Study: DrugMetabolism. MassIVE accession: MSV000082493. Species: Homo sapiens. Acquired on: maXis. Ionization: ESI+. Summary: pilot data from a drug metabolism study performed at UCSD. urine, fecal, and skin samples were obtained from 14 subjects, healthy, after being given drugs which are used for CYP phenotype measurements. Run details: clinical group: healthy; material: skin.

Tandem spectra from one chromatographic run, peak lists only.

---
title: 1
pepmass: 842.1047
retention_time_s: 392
mz: [87.0394, 117.0853, 175.1310, 186.1219, 206.1472, 215.1471, 233.1710, 235.1594, 244.1654, 302.2050, 337.1071, 365.1359, 447.2977, 526.3556, 561.3703, 563.3757, 621.4109, 737.4922, 795.5408, 796.5486, 839.6550, 842.1074]
intensity: [25, 73, 47, 69, 40, 39, 29, 37, 38, 35, 33, 46, 82, 28, 29, 38, 27, 37, 33, 25, 46, 100]

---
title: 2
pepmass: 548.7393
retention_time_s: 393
mz: [87.0389, 91.0504, 99.0787, 108.0821, 115.0693, 117.0884, 118.0936, 137.1013, 158.1243, 159.1293, 169.0844, 175.1288, 233.1770, 249.1728, 262.1981, 264.2682, 297.2355, 298.3433, 337.1086, 381.8223, 468.9801, 526.8969]
intensity: [29, 24, 91, 100, 39, 88, 33, 98, 26, 31, 23, 58, 38, 24, 26, 28, 29, 27, 99, 32, 25, 26]

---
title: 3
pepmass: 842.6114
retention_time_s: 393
mz: [81.0268, 87.0426, 117.0854, 159.1327, 175.1276, 215.1492, 233.1720, 244.1692, 273.1969, 389.2566, 447.3000, 506.3380, 525.3552, 621.4155, 679.4609, 737.4886, 795.5375, 833.6068, 834.5898, 840.5854, 841.0918, 842.6028]
intensity: [9, 13, 11, 13, 15, 12, 12, 16, 9, 10, 9, 11, 9, 12, 19, 16, 10, 16, 10, 9, 17, 100]

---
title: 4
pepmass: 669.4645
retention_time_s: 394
mz: [81.0262, 108.0825, 115.0716, 117.0856, 137.1049, 175.1349, 176.7868, 206.1444, 215.1544, 233.1727, 264.1805, 291.2151, 365.1379, 366.1355, 367.2839, 389.2634, 447.2968, 505.3420, 563.3743, 666.9792, 667.5454, 669.4692]
intensity: [5, 14, 18, 23, 18, 9, 7, 5, 6, 8, 6, 5, 10, 5, 7, 6, 6, 8, 10, 5, 12, 100]

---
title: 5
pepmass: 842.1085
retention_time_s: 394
mz: [99.0756, 115.0717, 117.0896, 175.1286, 185.1143, 215.1454, 233.1770, 273.1931, 302.2130, 390.2570, 418.2849, 447.2958, 477.3435, 503.2946, 563.3722, 621.4136, 677.4253, 679.4391, 737.5026, 839.6263, 839.6601, 842.1124]
intensity: [20, 14, 17, 49, 14, 22, 22, 32, 30, 18, 19, 42, 15, 14, 37, 26, 34, 14, 19, 16, 25, 100]

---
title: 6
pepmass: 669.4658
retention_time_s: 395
mz: [101.0913, 108.0823, 115.1091, 117.0869, 166.1261, 175.1335, 195.1470, 206.1371, 215.1444, 233.1733, 291.2159, 349.2552, 359.2602, 365.1286, 366.1442, 389.2617, 447.2901, 666.4374, 666.5290, 666.9841, 667.5410, 669.4645]
intensity: [4, 8, 4, 9, 10, 19, 4, 3, 4, 3, 4, 7, 4, 12, 8, 7, 8, 6, 5, 9, 10, 100]

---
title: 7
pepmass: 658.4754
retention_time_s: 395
mz: [81.0256, 115.1075, 117.0787, 173.1543, 175.1313, 185.1345, 214.1530, 231.1963, 233.1753, 243.1777, 273.1793, 301.7166, 345.1586, 371.2419, 387.2705, 405.3217, 407.3045, 411.3540, 430.2935, 561.3884, 607.3954, 655.5218]
intensity: [10, 25, 10, 100, 16, 19, 37, 14, 26, 36, 10, 15, 11, 12, 14, 12, 11, 19, 10, 16, 15, 24]

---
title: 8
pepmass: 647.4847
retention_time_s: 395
mz: [115.1060, 117.0863, 173.1499, 174.1415, 175.1341, 233.1783, 337.1034, 338.1087]
intensity: [11, 20, 6, 9, 11, 4, 100, 10]

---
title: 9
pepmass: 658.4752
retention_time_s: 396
mz: [81.0271, 99.0743, 101.0900, 115.1073, 117.0866, 159.1427, 173.1515, 175.1321, 185.1317, 214.1558, 231.1944, 232.1951, 233.1694, 243.1785, 272.1994, 301.2141, 401.2254, 429.2808, 495.2612, 553.4753, 607.3632, 607.3964]
intensity: [39, 10, 14, 64, 34, 14, 100, 23, 54, 67, 28, 11, 21, 21, 20, 19, 9, 12, 15, 10, 12, 14]

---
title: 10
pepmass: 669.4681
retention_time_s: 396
mz: [108.0809, 115.0707, 115.1077, 117.0852, 137.1004, 157.1201, 166.1261, 173.1533, 215.1559, 233.1733, 248.1737, 311.2151, 325.2002, 427.8039, 447.2895, 563.3779, 564.3875, 666.5267, 666.9625, 667.4828, 667.5460, 669.4655]
intensity: [4, 5, 3, 8, 5, 4, 4, 4, 2, 3, 3, 3, 5, 3, 3, 3, 4, 4, 5, 3, 8, 100]

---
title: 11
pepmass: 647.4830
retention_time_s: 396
mz: [115.1083, 117.0875, 173.1529, 175.1297, 176.1335, 233.1740, 337.1042, 338.1069]
intensity: [8, 17, 15, 22, 5, 18, 100, 14]

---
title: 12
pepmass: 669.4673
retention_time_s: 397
mz: [99.0781, 117.0884, 166.1256, 173.1520, 175.1387, 185.1247, 195.1480, 195.8014, 206.1314, 214.1522, 215.1501, 243.1744, 272.1949, 273.1869, 325.1998, 365.1347, 658.9759, 665.9504, 666.9893, 667.4928, 667.5515, 669.4633]
intensity: [2, 2, 4, 4, 3, 2, 2, 2, 2, 2, 2, 2, 2, 3, 2, 3, 4, 2, 11, 3, 3, 100]

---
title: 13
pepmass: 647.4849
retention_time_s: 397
mz: [115.0686, 115.1092, 117.0872, 145.1198, 173.1513, 175.1298, 233.1744, 337.1051, 338.1067]
intensity: [4, 11, 12, 4, 7, 11, 9, 100, 9]

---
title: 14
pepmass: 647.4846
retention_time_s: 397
mz: [115.1088, 117.0880, 118.0917, 173.1525, 174.1458, 175.1311, 176.1341, 233.1751, 291.2195, 337.1049, 338.1087]
intensity: [24, 20, 5, 17, 4, 24, 8, 19, 4, 100, 10]

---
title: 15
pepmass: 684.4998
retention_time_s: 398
mz: [108.0826, 117.0885, 137.1030, 158.1215, 166.1311, 174.1199, 175.1317, 176.1340, 195.1500, 233.1752, 261.2265, 291.2183, 337.1093, 338.1116, 339.1159, 365.1252, 366.1279, 367.1415, 425.3125, 484.3528, 484.9814, 599.4487]
intensity: [39, 100, 24, 23, 24, 22, 50, 33, 11, 47, 11, 36, 34, 26, 13, 23, 22, 33, 11, 13, 11, 11]

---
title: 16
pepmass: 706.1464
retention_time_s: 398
mz: [108.0834, 117.0898, 137.1034, 175.1307, 233.1734, 244.1623, 251.2050, 337.1029, 365.1370, 366.1423, 383.2696, 409.2648, 423.3606, 447.2933, 619.4678, 660.8411, 679.4670, 701.5974, 704.1578, 704.3375, 704.4969, 706.1516]
intensity: [9, 11, 6, 21, 18, 10, 8, 10, 100, 32, 6, 8, 8, 8, 6, 7, 9, 7, 6, 6, 12, 91]

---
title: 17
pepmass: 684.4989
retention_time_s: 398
mz: [79.0599, 87.0392, 99.0763, 101.0900, 108.0812, 115.0716, 117.0879, 137.1024, 157.1188, 166.1254, 175.1301, 195.1444, 204.1539, 224.1657, 233.1732, 234.1679, 307.2608, 337.1042, 338.1089, 365.1386, 366.1400, 367.1387]
intensity: [10, 23, 24, 17, 51, 25, 100, 37, 13, 32, 63, 21, 30, 11, 55, 15, 11, 14, 18, 22, 43, 24]

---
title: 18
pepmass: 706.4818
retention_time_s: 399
mz: [81.0227, 99.0761, 166.1386, 175.1319, 206.1390, 233.1727, 286.1820, 357.2250, 365.1354, 366.1440, 371.2632, 429.2882, 438.7894, 554.3652, 563.3962, 621.3873, 662.8710, 703.4984, 704.5024, 704.6161, 704.8216, 706.4852]
intensity: [6, 6, 5, 11, 7, 11, 5, 4, 100, 10, 5, 5, 5, 5, 4, 5, 5, 5, 9, 7, 6, 86]

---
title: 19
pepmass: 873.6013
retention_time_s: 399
mz: [115.0657, 117.0865, 206.1294, 215.1428, 248.1545, 330.7287, 399.9583, 506.3434, 527.3539, 561.3566, 654.1625, 682.4773, 795.5488, 822.5948, 823.8004, 858.2104, 869.7446, 870.1181, 870.6383, 871.0431, 871.6288, 873.6031]
intensity: [5, 4, 4, 16, 5, 5, 4, 4, 4, 8, 5, 4, 5, 6, 5, 4, 4, 6, 8, 5, 19, 100]

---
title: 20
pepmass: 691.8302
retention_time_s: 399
mz: [99.0776, 101.0915, 108.0811, 115.0723, 115.1059, 117.0869, 137.1049, 157.0982, 175.1323, 186.1228, 195.1489, 196.1405, 215.1501, 233.1759, 235.1637, 259.8494, 291.2162, 350.2539, 563.3748, 621.4182, 657.4623, 689.5171]
intensity: [41, 24, 100, 21, 24, 91, 80, 19, 86, 23, 36, 26, 67, 94, 37, 22, 27, 23, 23, 37, 19, 25]

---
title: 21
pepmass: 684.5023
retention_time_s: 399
mz: [87.0396, 99.0767, 108.0829, 115.0750, 117.0873, 137.1041, 157.1178, 166.1244, 175.1310, 195.1490, 233.1732, 243.2035, 291.2267, 291.7145, 309.2298, 337.1021, 339.1100, 349.2577, 366.1391, 367.1419, 425.3096, 541.3864]
intensity: [6, 14, 39, 14, 100, 17, 7, 23, 57, 6, 26, 6, 6, 8, 11, 10, 10, 10, 13, 9, 7, 5]

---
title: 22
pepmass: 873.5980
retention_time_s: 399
mz: [137.1027, 185.1173, 206.1361, 217.1052, 237.0089, 274.2088, 300.0789, 311.1928, 353.2190, 470.1638, 505.3397, 619.3679, 621.4210, 676.4135, 737.4918, 822.5688, 853.5799, 869.6650, 870.9398, 871.1156, 871.6246, 873.6008]
intensity: [3, 4, 3, 6, 4, 2, 3, 3, 3, 3, 3, 3, 3, 3, 4, 4, 3, 8, 3, 8, 11, 100]

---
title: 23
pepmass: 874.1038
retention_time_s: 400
mz: [99.0702, 157.1087, 176.1339, 186.1194, 187.1588, 216.1405, 273.1852, 355.0727, 369.2364, 422.9616, 466.3042, 621.4235, 795.5596, 870.1191, 870.5933, 870.6365, 871.1305, 871.6154, 872.1149, 872.3818, 872.5903, 874.1030]
intensity: [3, 2, 3, 2, 2, 2, 3, 2, 2, 2, 2, 2, 2, 2, 2, 2, 8, 10, 5, 2, 33, 100]

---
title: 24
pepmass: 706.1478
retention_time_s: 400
mz: [99.0771, 108.0779, 115.0712, 117.0875, 137.0980, 166.1263, 175.1323, 233.1800, 292.3038, 302.2162, 351.2244, 365.1357, 366.1414, 367.1455, 447.2927, 467.3103, 505.3280, 622.4215, 649.4368, 701.5677, 703.4781, 706.1492]
intensity: [5, 5, 6, 13, 6, 10, 11, 5, 5, 5, 7, 74, 10, 5, 8, 4, 5, 6, 4, 5, 4, 100]

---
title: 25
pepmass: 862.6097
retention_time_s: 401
mz: [101.0899, 115.0706, 117.0873, 175.1323, 185.1127, 186.1208, 215.1439, 233.1747, 243.1571, 244.1659, 273.1857, 302.2063, 302.7041, 331.2270, 389.2640, 505.3363, 563.3790, 679.4617, 795.5440, 858.5779, 859.0862, 859.5866]
intensity: [27, 37, 79, 100, 35, 76, 77, 38, 26, 99, 64, 47, 28, 35, 38, 49, 25, 38, 35, 67, 88, 57]

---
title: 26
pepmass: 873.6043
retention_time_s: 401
mz: [175.1328, 185.1140, 215.1519, 217.0918, 234.1914, 302.2073, 309.2763, 337.1127, 563.3524, 563.3908, 679.4633, 737.4833, 738.5032, 758.1721, 796.5570, 853.5775, 856.5831, 870.0906, 870.6295, 871.1174, 871.6152, 873.6021]
intensity: [2, 2, 2, 2, 2, 4, 2, 2, 2, 3, 2, 2, 3, 2, 2, 2, 2, 2, 3, 6, 9, 100]

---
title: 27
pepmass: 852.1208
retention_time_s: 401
mz: [99.0762, 101.0918, 108.0815, 115.0726, 117.0881, 137.1032, 146.1110, 157.1216, 166.1251, 173.1137, 175.1312, 195.1484, 204.1532, 233.1733, 253.1973, 262.1976, 263.2046, 291.2163, 291.7206, 320.2402, 349.2616, 483.3495]
intensity: [73, 19, 53, 51, 49, 65, 21, 19, 49, 31, 87, 45, 38, 100, 28, 59, 16, 73, 15, 23, 30, 23]

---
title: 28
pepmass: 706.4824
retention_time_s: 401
mz: [99.0740, 108.0805, 117.0867, 175.1302, 193.7725, 213.7857, 233.1740, 233.7859, 286.8565, 291.2242, 337.1107, 365.1389, 366.1378, 367.1378, 402.9453, 409.2633, 467.3067, 505.3402, 541.4058, 554.3950, 699.1541, 706.4842]
intensity: [8, 9, 16, 13, 6, 9, 8, 6, 6, 7, 8, 99, 34, 6, 6, 13, 8, 6, 7, 9, 8, 100]

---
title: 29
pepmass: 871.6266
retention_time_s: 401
mz: [102.0633, 117.0888, 157.0957, 157.1226, 175.1325, 186.1207, 215.1403, 225.9835, 233.1718, 235.1588, 273.1881, 293.2073, 389.2531, 447.2919, 505.3329, 563.3861, 621.3923, 640.9406, 795.5396, 862.6026, 869.6668, 870.0947]
intensity: [42, 100, 70, 57, 79, 51, 66, 42, 60, 65, 51, 41, 49, 53, 59, 48, 51, 47, 59, 72, 56, 42]

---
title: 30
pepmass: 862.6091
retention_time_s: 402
mz: [101.0912, 115.0730, 117.0873, 175.1307, 186.1198, 215.1433, 233.1727, 244.1694, 273.1895, 302.2062, 302.7092, 331.2299, 360.2478, 389.2556, 447.2916, 505.3362, 563.3830, 737.5003, 858.5760, 859.0818, 859.5915, 860.0847]
intensity: [54, 34, 39, 53, 34, 100, 68, 61, 73, 54, 32, 55, 48, 29, 37, 41, 29, 35, 64, 96, 47, 28]

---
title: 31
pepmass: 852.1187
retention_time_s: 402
mz: [99.0760, 101.0892, 108.0812, 115.0704, 117.0880, 137.1034, 157.1193, 166.1248, 173.1162, 175.1316, 195.1471, 204.1532, 233.1744, 262.1956, 291.2206, 320.2395, 320.7441, 349.2672, 367.2682, 425.3159, 483.3464, 541.4051]
intensity: [26, 16, 31, 26, 65, 46, 24, 20, 16, 100, 20, 30, 99, 42, 48, 25, 13, 14, 21, 13, 16, 14]

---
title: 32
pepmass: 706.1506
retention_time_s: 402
mz: [87.0379, 99.0736, 101.0935, 117.0869, 175.1305, 195.1461, 233.1726, 325.2183, 341.2232, 365.1368, 366.1421, 367.1312, 389.2519, 438.2832, 447.2752, 467.3009, 524.8436, 543.8486, 611.4138, 679.4495, 692.3774, 706.1470]
intensity: [6, 4, 6, 3, 17, 6, 8, 4, 3, 62, 13, 3, 6, 4, 4, 8, 5, 4, 5, 5, 3, 100]

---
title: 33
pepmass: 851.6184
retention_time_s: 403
mz: [87.0387, 99.0765, 101.0905, 108.0829, 115.0737, 117.0884, 137.1033, 157.1203, 166.1257, 175.1312, 195.1468, 204.1529, 224.1656, 233.1719, 234.1748, 262.1954, 291.2142, 320.2372, 320.7416, 349.2579, 483.3466, 541.4062]
intensity: [19, 33, 20, 34, 32, 54, 32, 31, 36, 100, 19, 42, 19, 96, 22, 50, 43, 13, 13, 30, 19, 13]

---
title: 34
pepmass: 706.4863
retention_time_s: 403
mz: [99.0770, 108.0826, 115.0703, 117.0874, 175.1351, 186.1214, 195.1447, 204.0878, 233.1758, 305.8708, 358.2016, 365.1360, 366.1412, 387.2384, 389.2480, 400.2627, 403.2764, 438.2852, 438.8009, 704.5145, 704.8276, 706.4805]
intensity: [7, 6, 11, 16, 20, 5, 7, 5, 6, 5, 5, 75, 17, 5, 7, 5, 5, 7, 6, 9, 5, 100]

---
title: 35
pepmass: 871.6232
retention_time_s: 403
mz: [175.1291, 177.1179, 273.1824, 331.2252, 447.2961, 447.8442, 487.3341, 505.3450, 563.3730, 621.3849, 622.4112, 679.4532, 705.4673, 737.5067, 796.5259, 859.3655, 862.6080, 863.1148, 868.9609, 869.6182, 869.7809, 871.6266]
intensity: [24, 21, 16, 21, 42, 13, 16, 31, 25, 13, 13, 21, 13, 40, 14, 13, 28, 31, 17, 28, 13, 100]

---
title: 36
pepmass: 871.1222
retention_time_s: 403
mz: [99.0737, 117.0878, 157.1268, 177.1208, 215.1459, 233.1732, 244.1664, 273.1879, 302.2081, 331.7332, 505.3421, 563.3899, 621.4140, 679.4463, 737.5110, 795.5349, 796.5555, 853.5881, 862.6131, 868.6595, 869.1390, 871.1249]
intensity: [9, 11, 13, 12, 10, 11, 34, 17, 16, 11, 21, 17, 29, 17, 14, 13, 9, 26, 11, 14, 16, 100]

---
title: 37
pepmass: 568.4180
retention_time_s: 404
mz: [87.0394, 99.0741, 108.0816, 117.0860, 118.0903, 133.9798, 137.1044, 138.1079, 157.1188, 166.1251, 174.0702, 175.1323, 176.1336, 195.1460, 204.1527, 233.1779, 309.2415, 310.3187, 367.2683, 411.3634, 412.3641, 565.5725]
intensity: [12, 18, 58, 75, 16, 10, 15, 10, 21, 36, 10, 34, 17, 10, 16, 25, 11, 10, 20, 100, 38, 14]

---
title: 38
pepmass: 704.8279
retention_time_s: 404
mz: [117.0837, 139.0712, 166.1294, 175.1309, 186.1180, 233.1785, 261.1292, 267.1790, 273.1784, 291.1607, 328.6895, 364.2379, 365.1349, 366.1401, 380.2481, 407.2891, 437.7766, 447.2922, 496.3318, 621.4238, 679.4631, 704.8339]
intensity: [7, 5, 7, 15, 5, 13, 10, 7, 8, 7, 6, 5, 100, 17, 6, 7, 6, 9, 10, 7, 9, 7]

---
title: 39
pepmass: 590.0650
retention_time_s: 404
mz: [115.0725, 175.1342, 193.7700, 194.1071, 204.0922, 227.2007, 233.1025, 247.8347, 251.0413, 261.1345, 286.8605, 307.2137, 309.3227, 328.1854, 349.1959, 387.2403, 411.3547, 484.2561, 539.2911, 582.7384, 585.5021, 590.0633]
intensity: [10, 6, 19, 6, 7, 5, 8, 6, 6, 8, 6, 6, 6, 7, 9, 7, 6, 6, 7, 6, 6, 100]

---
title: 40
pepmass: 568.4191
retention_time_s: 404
mz: [87.0381, 99.0784, 108.0818, 115.0724, 117.0868, 137.1101, 166.1271, 175.1310, 176.1339, 195.1490, 233.1785, 282.2799, 291.2187, 292.2195, 411.3620, 412.3672, 483.3462, 483.3861, 486.3752, 565.5047, 565.5605, 565.5906]
intensity: [16, 30, 100, 25, 58, 30, 22, 70, 13, 29, 14, 20, 42, 12, 100, 15, 17, 18, 13, 15, 14, 14]

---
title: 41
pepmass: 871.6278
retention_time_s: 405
mz: [117.0886, 157.1028, 206.1355, 215.1331, 235.1584, 244.1667, 331.2402, 389.2389, 503.3207, 505.3309, 563.3783, 621.4235, 679.4683, 795.5417, 853.5867, 854.5919, 863.1133, 865.6871, 866.2053, 868.6562, 869.1466, 871.6301]
intensity: [16, 18, 19, 24, 30, 18, 21, 21, 23, 21, 31, 40, 41, 18, 28, 26, 17, 21, 18, 17, 19, 100]

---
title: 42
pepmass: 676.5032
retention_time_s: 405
mz: [117.0875, 173.1494, 175.1293, 337.1051, 338.1118, 365.1350, 366.1398]
intensity: [10, 8, 9, 55, 4, 100, 12]

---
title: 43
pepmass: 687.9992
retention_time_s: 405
mz: [87.0391, 99.0761, 101.0922, 108.0826, 115.0717, 117.0874, 137.1040, 157.1198, 166.1255, 173.1490, 175.1310, 186.1215, 195.1483, 204.1551, 215.1489, 233.1744, 243.1760, 291.2160, 447.2864, 505.3377, 563.3853, 685.4478]
intensity: [17, 27, 16, 65, 33, 100, 48, 10, 32, 16, 93, 13, 17, 12, 16, 43, 17, 21, 12, 13, 11, 11]

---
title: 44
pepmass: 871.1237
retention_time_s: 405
mz: [99.0757, 117.0886, 175.1297, 244.1651, 273.1910, 313.2046, 390.2549, 429.2760, 447.2925, 505.3360, 563.3580, 563.3914, 621.4274, 679.4708, 737.5063, 750.7846, 793.5231, 795.5383, 862.6145, 865.1268, 869.5966, 871.1201]
intensity: [23, 15, 16, 46, 19, 16, 13, 12, 38, 17, 14, 13, 15, 16, 18, 11, 17, 22, 14, 12, 13, 100]

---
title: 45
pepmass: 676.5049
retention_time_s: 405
mz: [101.0886, 115.1064, 117.0889, 173.1510, 175.1295, 259.1108, 291.2067, 337.1055, 338.1180, 365.1360, 366.1392]
intensity: [5, 18, 5, 8, 6, 4, 6, 77, 9, 100, 16]

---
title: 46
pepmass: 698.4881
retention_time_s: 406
mz: [99.0751, 117.0879, 215.1450, 247.8294, 248.1640, 267.1797, 273.1853, 325.2186, 331.2169, 380.2450, 409.2676, 409.7678, 447.2910, 466.2990, 467.3083, 467.8130, 496.3319, 505.3345, 554.3713, 679.4599, 696.5096, 698.4856]
intensity: [13, 15, 12, 27, 9, 23, 9, 11, 8, 16, 20, 8, 11, 10, 18, 12, 28, 11, 8, 9, 13, 100]

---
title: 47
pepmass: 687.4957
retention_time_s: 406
mz: [81.0276, 87.0372, 99.0757, 101.0926, 108.0815, 115.0726, 117.0875, 118.0912, 137.1048, 157.1185, 159.1340, 166.1255, 173.1520, 175.1319, 176.1308, 195.1481, 214.1530, 215.1452, 233.1735, 273.1830, 291.2159, 685.4256]
intensity: [12, 10, 23, 15, 58, 29, 100, 9, 45, 18, 11, 26, 10, 81, 8, 15, 19, 19, 57, 10, 18, 12]

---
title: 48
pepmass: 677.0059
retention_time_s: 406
mz: [115.1082, 173.1503, 175.1324, 337.1053, 338.1048, 365.1349, 366.1435]
intensity: [10, 8, 10, 52, 8, 100, 12]

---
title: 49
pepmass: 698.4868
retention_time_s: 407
mz: [117.0890, 233.1752, 244.1663, 247.8305, 248.1616, 267.1724, 286.8616, 331.2230, 342.2138, 380.2461, 409.2635, 438.7893, 447.2938, 467.3075, 496.3327, 496.8325, 525.3488, 554.3672, 583.3898, 696.0113, 696.5157, 698.4853]
intensity: [12, 8, 13, 23, 9, 15, 9, 8, 9, 11, 11, 9, 9, 16, 15, 11, 10, 10, 9, 8, 8, 100]

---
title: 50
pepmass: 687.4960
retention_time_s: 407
mz: [81.0257, 87.0381, 99.0750, 101.0918, 108.0820, 115.0717, 117.0877, 137.1041, 157.1193, 159.1378, 166.1252, 173.1512, 175.1301, 195.1475, 204.1523, 214.1522, 215.1497, 231.1986, 233.1752, 291.2162, 425.3097, 685.4264]
intensity: [11, 30, 16, 17, 48, 35, 91, 45, 23, 10, 35, 17, 100, 25, 14, 18, 10, 11, 49, 18, 14, 10]

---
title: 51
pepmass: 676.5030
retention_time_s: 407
mz: [115.1068, 117.0866, 173.1532, 175.1290, 233.1730, 337.1072, 338.1080, 365.1356, 366.1414]
intensity: [8, 12, 10, 5, 5, 29, 9, 100, 12]

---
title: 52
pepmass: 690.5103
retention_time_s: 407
mz: [87.0398, 99.0738, 108.0820, 115.0711, 115.1073, 117.0879, 137.1039, 157.1198, 166.1280, 173.1516, 175.1338, 185.1214, 186.1246, 195.8015, 206.1396, 214.1560, 215.1512, 233.1698, 243.1759, 447.2935, 563.3763, 621.4176]
intensity: [24, 33, 100, 60, 29, 61, 79, 25, 75, 51, 57, 31, 28, 30, 33, 43, 38, 39, 32, 40, 27, 27]

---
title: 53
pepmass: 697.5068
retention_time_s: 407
mz: [117.0875, 157.1026, 215.1457, 247.8279, 267.1757, 273.1872, 286.8641, 305.8697, 351.2213, 380.2447, 389.2493, 409.2664, 409.7695, 438.2835, 438.7953, 447.2990, 467.3070, 496.3192, 525.3499, 563.3832, 583.3940, 696.0051]
intensity: [82, 41, 38, 71, 66, 36, 45, 49, 53, 67, 86, 69, 42, 59, 39, 45, 100, 44, 44, 50, 53, 37]

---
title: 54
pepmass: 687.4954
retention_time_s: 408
mz: [87.0379, 99.0766, 101.0914, 108.0816, 115.0714, 115.1095, 117.0869, 137.1039, 157.1201, 166.1260, 173.1517, 175.1320, 195.1469, 204.1517, 215.1562, 233.1741, 234.1807, 243.1754, 262.1949, 273.1897, 291.2170, 685.4353]
intensity: [12, 32, 10, 68, 23, 11, 100, 52, 16, 25, 16, 71, 13, 9, 11, 53, 7, 9, 7, 11, 18, 9]

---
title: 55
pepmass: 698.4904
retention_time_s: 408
mz: [173.1503, 175.1323, 186.1233, 215.1489, 233.1686, 247.8285, 267.1750, 273.1897, 291.2191, 305.8702, 380.2447, 409.2601, 438.2881, 447.2973, 467.3073, 496.8289, 525.3549, 583.3977, 621.4153, 696.4713, 696.5113, 698.4850]
intensity: [7, 12, 8, 8, 9, 11, 10, 6, 6, 12, 12, 16, 20, 9, 15, 7, 6, 8, 7, 6, 8, 100]

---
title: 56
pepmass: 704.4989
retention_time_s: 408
mz: [101.0917, 117.0852, 137.1019, 174.0774, 175.1335, 203.0905, 204.1529, 213.1154, 232.1124, 233.1741, 262.1341, 273.1768, 365.1366, 366.1348, 415.2395, 447.2916, 597.3192, 700.1075, 701.5465, 702.4725, 702.5504, 704.5056]
intensity: [12, 12, 9, 9, 9, 10, 8, 9, 11, 8, 9, 11, 100, 17, 8, 8, 8, 9, 11, 10, 9, 11]

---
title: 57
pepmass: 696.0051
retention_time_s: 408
mz: [99.0755, 115.0735, 117.0886, 175.1311, 186.1218, 195.8039, 215.1428, 247.8244, 272.1960, 313.1976, 331.2061, 351.2297, 380.2465, 389.2505, 409.2695, 438.2879, 438.7905, 447.2942, 467.3104, 496.3337, 525.3504, 621.4042]
intensity: [46, 42, 80, 50, 61, 37, 65, 43, 51, 34, 31, 59, 45, 41, 77, 85, 40, 96, 36, 100, 35, 32]

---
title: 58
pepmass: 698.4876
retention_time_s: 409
mz: [101.0903, 117.0889, 175.1317, 186.1236, 215.1454, 233.1739, 247.8288, 267.1769, 273.1873, 325.2165, 380.2415, 409.2657, 438.2938, 438.7875, 447.2840, 467.3117, 467.8169, 525.3541, 525.8636, 679.4538, 696.0080, 698.4860]
intensity: [8, 18, 8, 12, 8, 10, 10, 16, 9, 10, 9, 16, 12, 8, 8, 10, 9, 10, 8, 11, 8, 100]

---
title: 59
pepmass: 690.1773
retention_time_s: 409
mz: [81.0262, 99.0773, 108.0823, 117.0877, 137.1031, 157.1178, 166.1248, 175.1319, 186.1189, 195.1465, 195.8062, 215.1465, 224.1746, 227.2043, 233.1764, 243.1779, 291.2185, 389.2522, 447.2950, 505.3352, 621.4210, 679.4595]
intensity: [46, 19, 32, 100, 62, 32, 41, 64, 31, 68, 21, 38, 21, 24, 50, 25, 34, 34, 34, 24, 25, 23]

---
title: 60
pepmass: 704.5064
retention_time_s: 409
mz: [87.0405, 117.0871, 155.0772, 166.1262, 175.1336, 204.0888, 227.1929, 233.1721, 251.8076, 261.1364, 267.1756, 357.1987, 363.9179, 365.1363, 366.1305, 386.2288, 421.9460, 438.2913, 525.3484, 531.3187, 541.3906, 621.4136]
intensity: [15, 18, 8, 8, 8, 8, 9, 8, 9, 8, 10, 8, 13, 100, 17, 7, 8, 10, 8, 8, 10, 8]

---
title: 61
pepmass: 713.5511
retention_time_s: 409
mz: [87.0407, 99.0750, 108.0840, 115.0725, 117.0863, 157.1187, 175.1290, 206.1444, 215.1454, 233.1706, 244.1635, 337.0620, 447.2910, 463.9662, 505.3295, 710.4665, 710.8005, 711.1358, 711.4581, 711.5789, 711.8260, 713.5514]
intensity: [19, 20, 18, 14, 27, 9, 15, 12, 16, 10, 10, 8, 14, 10, 11, 29, 13, 15, 14, 39, 9, 100]

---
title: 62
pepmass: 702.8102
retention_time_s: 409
mz: [81.0260, 99.0739, 101.0901, 117.0876, 157.1209, 233.1724, 247.8298, 267.1782, 365.1367, 409.2623, 409.7630, 438.2842, 438.7901, 467.3196, 467.8140, 505.3315, 525.3506, 525.8594, 603.4115, 698.9896, 699.4946, 699.9967]
intensity: [15, 19, 17, 22, 13, 28, 30, 20, 45, 13, 16, 21, 34, 21, 18, 22, 13, 20, 13, 100, 68, 37]

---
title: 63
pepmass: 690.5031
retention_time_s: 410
mz: [101.0895, 108.0809, 115.0719, 117.0855, 137.1048, 157.1209, 159.1349, 166.1253, 173.1511, 175.1308, 186.1200, 195.1489, 195.8031, 215.1497, 233.1733, 273.1953, 302.2113, 389.2513, 447.2873, 505.3388, 621.4218, 679.4656]
intensity: [28, 61, 39, 80, 72, 47, 23, 55, 37, 100, 47, 55, 37, 50, 72, 24, 26, 25, 40, 28, 27, 32]
